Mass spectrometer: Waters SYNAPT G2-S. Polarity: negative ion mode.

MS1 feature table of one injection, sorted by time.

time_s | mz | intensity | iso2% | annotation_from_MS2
185 | 366.209 | 5.9e3 | - |
193 | 153.019 | 6.4e3 | - |
196 | 184.060 | 1.3e4 | - |
196 | 206.043 | 9.3e3 | - |
196 | 274.028 | 7.1e3 | - |
204 | 201.123 | 1.3e4 | - |
208 | 279.099 | 1.1e4 | - |
208 | 187.108 | 6.6e3 | - |
212 | 231.133 | 7.4e3 | - |
220 | 203.081 | 3.1e4 | - |
220 | 271.067 | 1.4e4 | - |
220 | 225.063 | 6.5e3 | - |
227 | 137.024 | 1.2e4 | - |
231 | 203.031 | 1.8e4 | - |
231 | 137.060 | 1.6e4 | - |
231 | 289.108 | 1.0e4 | - |
235 | 313.083 | 1.0e4 | - |
239 | 229.154 | 2.5e4 | - |
239 | 307.082 | 2.2e4 | 27 |
239 | 241.106 | 1.4e4 | - |
239 | 329.064 | 7.9e3 | - |
239 | 297.140 | 7.2e3 | - |
239 | 443.185 | 6.5e3 | - |
243 | 227.138 | 8.8e3 | - |
246 | 296.012 | 1.7e4 | - |
246 | 228.026 | 1.3e4 | - |
246 | 178.050 | 1.1e4 | - |
246 | 160.040 | 1.1e4 | - |
250 | 433.108 | 3.0e5 | 3 |
250 | 305.067 | 2.9e5 | - |
250 | 206.045 | 1.9e5 | - |
250 | 162.055 | 1.4e5 | - | C9H8NO2-
250 | 327.048 | 6.8e4 | - |
250 | 313.068 | 1.9e4 | - |
250 | 343.078 | 1.1e4 | - |
250 | 455.089 | 7.3e3 | - |
258 | 229.154 | 8.7e4 | - |
258 | 297.140 | 2.1e4 | - |
262 | 179.034 | 1.6e4 | - |
262 | 211.017 | 1.4e4 | - |
262 | 300.051 | 1.1e4 | - |
262 | 151.040 | 9.8e3 | - |
262 | 256.063 | 6.7e3 | - |
266 | 307.082 | 5.1e4 | - |
266 | 554.273 | 2.6e4 | 6 |
266 | 495.136 | 2.2e4 | - |
266 | 329.064 | 1.8e4 | - |
274 | 397.180 | 1.2e4 | 10 |
274 | 241.117 | 9.3e3 | - |
277 | 331.114 | 2.1e4 | - |
277 | 137.060 | 1.2e4 | - |
277 | 121.029 | 1.1e4 | - |
277 | 135.045 | 8.9e3 | - |
277 | 203.031 | 8.0e3 | - |
277 | 271.017 | 7.0e3 | - |
277 | 229.096 | 6.4e3 | - |
277 | 435.122 | 6.1e3 | - |
281 | 333.130 | 1.1e5 | - |
281 | 355.111 | 2.3e4 | - |
285 | 229.154 | 2.2e4 | - |
285 | 387.160 | 1.8e4 | - |
285 | 381.186 | 1.6e4 | - |
289 | 285.168 | 1.0e6 | - |
289 | 354.157 | 1.6e4 | - |
289 | 421.139 | 1.4e4 | - |
289 | 241.117 | 1.1e4 | - |
289 | 353.029 | 1.0e4 | - |
289 | 433.107 | 7.3e3 | - |
289 | 348.998 | 6.4e3 | - |
293 | 536.197 | 7.0e4 | - |
293 | 160.040 | 4.4e4 | - |
293 | 431.185 | 1.4e4 | - |
293 | 131.071 | 1.1e4 | - |
293 | 281.136 | 7.8e3 | - |
297 | 299.147 | 1.4e4 | - |
297 | 519.235 | 7.6e3 | - |
301 | 146.061 | 9.0e4 | - |
301 | 190.050 | 8.9e4 | - |
301 | 280.017 | 1.9e4 | - |
301 | 261.122 | 8.6e3 | - |
301 | 517.220 | 8.1e3 | - |
301 | 144.045 | 7.6e3 | - |
301 | 348.003 | 6.0e3 | - |
304 | 253.048 | 7.6e4 | - |
304 | 461.101 | 6.9e4 | 5 |
304 | 415.097 | 4.0e4 | 5 |
304 | 563.130 | 1.7e4 | - |
304 | 349.161 | 1.4e4 | - |
304 | 283.152 | 1.4e4 | - |
304 | 314.205 | 7.4e3 | - |
304 | 361.089 | 7.1e3 | - |
309 | 333.130 | 4.9e4 | - |
309 | 301.115 | 3.7e4 | - |
309 | 243.169 | 2.5e4 | - |
309 | 329.100 | 1.5e4 | - |
309 | 295.117 | 1.3e4 | - |
309 | 172.097 | 1.0e4 | - |
309 | 355.112 | 7.6e3 | - |
312 | 257.137 | 3.8e4 | - |
312 | 225.111 | 1.8e4 | - |
